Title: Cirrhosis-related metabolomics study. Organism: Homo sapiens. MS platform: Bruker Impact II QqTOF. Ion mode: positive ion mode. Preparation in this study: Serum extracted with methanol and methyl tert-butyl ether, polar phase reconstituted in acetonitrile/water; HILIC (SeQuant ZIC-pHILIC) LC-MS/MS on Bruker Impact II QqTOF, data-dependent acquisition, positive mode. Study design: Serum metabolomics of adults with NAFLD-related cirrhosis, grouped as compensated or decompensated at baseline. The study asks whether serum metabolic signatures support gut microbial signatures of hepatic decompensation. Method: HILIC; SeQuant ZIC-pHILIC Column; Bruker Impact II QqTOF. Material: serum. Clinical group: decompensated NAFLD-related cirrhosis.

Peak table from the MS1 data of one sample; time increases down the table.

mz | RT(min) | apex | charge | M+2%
609.326 | 5.31 | 1.0e3 | - | -
723.502 | 5.31 | 1.0e3 | - | -
844.386 | 5.31 | 9.8e2 | - | -
799.389 | 5.31 | 9.7e2 | - | -
740.684 | 5.31 | 8.3e2 | - | -
906.619 | 5.36 | 1.8e3 | - | -
758.189 | 5.36 | 1.4e3 | - | -
711.354 | 5.36 | 1.3e3 | - | -
721.663 | 5.36 | 1.3e3 | 3 | -
733.836 | 5.36 | 1.2e3 | 3 | -
740.851 | 5.36 | 1.2e3 | 3 | -
787.210 | 5.36 | 1.2e3 | 3 | -
743.351 | 5.36 | 1.2e3 | - | -
770.703 | 5.36 | 1.2e3 | - | -
829.978 | 5.36 | 1.2e3 | - | -
865.199 | 5.36 | 1.1e3 | - | -
762.865 | 5.36 | 1.1e3 | 3 | -
736.170 | 5.36 | 1.1e3 | - | -
796.885 | 5.36 | 1.1e3 | 2 | -
918.643 | 5.36 | 1.0e3 | - | -
841.083 | 5.36 | 9.9e2 | - | -
707.158 | 5.36 | 9.8e2 | - | -
826.397 | 5.36 | 9.1e2 | - | -
850.581 | 5.41 | 2.2e3 | - | -
801.551 | 5.41 | 1.9e3 | 2 | -
639.361 | 5.41 | 1.9e3 | - | -
814.458 | 5.41 | 1.7e3 | - | -
765.195 | 5.41 | 1.6e3 | 2 | -
753.186 | 5.41 | 1.6e3 | 3 | -
731.671 | 5.41 | 1.5e3 | - | -
821.379 | 5.41 | 1.4e3 | - | -
797.449 | 5.41 | 1.4e3 | - | -
745.853 | 5.41 | 1.4e3 | 2 | -
714.497 | 5.41 | 1.3e3 | - | -
906.422 | 5.41 | 1.3e3 | - | -
839.377 | 5.41 | 1.3e3 | - | -
914.630 | 5.41 | 1.3e3 | - | -
807.554 | 5.41 | 1.3e3 | - | -
848.588 | 5.41 | 1.2e3 | - | -
758.024 | 5.41 | 1.2e3 | 3 | -
228.195 | 5.41 | 1.2e3 | - | -
803.957 | 5.41 | 1.2e3 | - | -
901.372 | 5.41 | 1.2e3 | - | -
856.193 | 5.41 | 1.2e3 | - | -
743.187 | 5.41 | 1.1e3 | 3 | -
824.372 | 5.41 | 1.1e3 | - | -
711.495 | 5.41 | 1.1e3 | - | -
823.569 | 5.41 | 1.0e3 | 3 | -
704.657 | 5.41 | 1.0e3 | - | -
809.062 | 5.41 | 9.4e2 | 3 | -
894.616 | 5.46 | 1.9e3 | - | -
830.574 | 5.46 | 1.7e3 | - | -
841.983 | 5.46 | 1.7e3 | - | -
750.689 | 5.46 | 1.6e3 | 3 | -
777.376 | 5.46 | 1.6e3 | 3 | -
738.512 | 5.46 | 1.6e3 | 3 | -
736.347 | 5.46 | 1.6e3 | - | -
734.009 | 5.46 | 1.6e3 | - | -
782.375 | 5.46 | 1.6e3 | 2 | -
856.590 | 5.46 | 1.5e3 | - | -
748.357 | 5.46 | 1.5e3 | - | -
885.813 | 5.46 | 1.5e3 | - | -
839.183 | 5.46 | 1.5e3 | - | -
860.575 | 5.46 | 1.4e3 | - | -
772.703 | 5.46 | 1.4e3 | 3 | -
741.344 | 5.46 | 1.4e3 | - | -
748.189 | 5.46 | 1.4e3 | - | -
833.373 | 5.46 | 1.4e3 | - | -
920.638 | 5.46 | 1.4e3 | - | -
935.639 | 5.46 | 1.4e3 | - | -
882.608 | 5.46 | 1.4e3 | - | -
789.878 | 5.46 | 1.4e3 | 3 | -
862.398 | 5.46 | 1.4e3 | - | -
853.389 | 5.46 | 1.4e3 | - | -
726.505 | 5.46 | 1.4e3 | - | -
729.175 | 5.46 | 1.4e3 | 3 | -
859.395 | 5.46 | 1.4e3 | - | -
903.624 | 5.46 | 1.4e3 | - | -
751.185 | 5.46 | 1.4e3 | - | -
882.803 | 5.46 | 1.3e3 | - | -
802.555 | 5.46 | 1.3e3 | - | -
766.528 | 5.46 | 1.3e3 | - | -
755.688 | 5.46 | 1.3e3 | 3 | -
819.064 | 5.46 | 1.3e3 | - | -
862.789 | 5.46 | 1.3e3 | - | -
887.612 | 5.46 | 1.3e3 | - | -
792.049 | 5.46 | 1.3e3 | 3 | -
731.176 | 5.46 | 1.3e3 | 3 | -
767.698 | 5.46 | 1.3e3 | - | -
195.121 | 5.46 | 1.3e3 | - | -
728.998 | 5.46 | 1.2e3 | 2 | -
876.805 | 5.46 | 1.2e3 | - | -
775.376 | 5.46 | 1.2e3 | - | -
753.023 | 5.46 | 1.2e3 | 3 | -
814.061 | 5.46 | 1.2e3 | - | -
845.183 | 5.46 | 1.2e3 | - | -
794.382 | 5.46 | 1.2e3 | 2 | -
864.997 | 5.46 | 1.2e3 | - | -
865.797 | 5.46 | 1.2e3 | - | -
770.037 | 5.46 | 1.1e3 | 3 | -
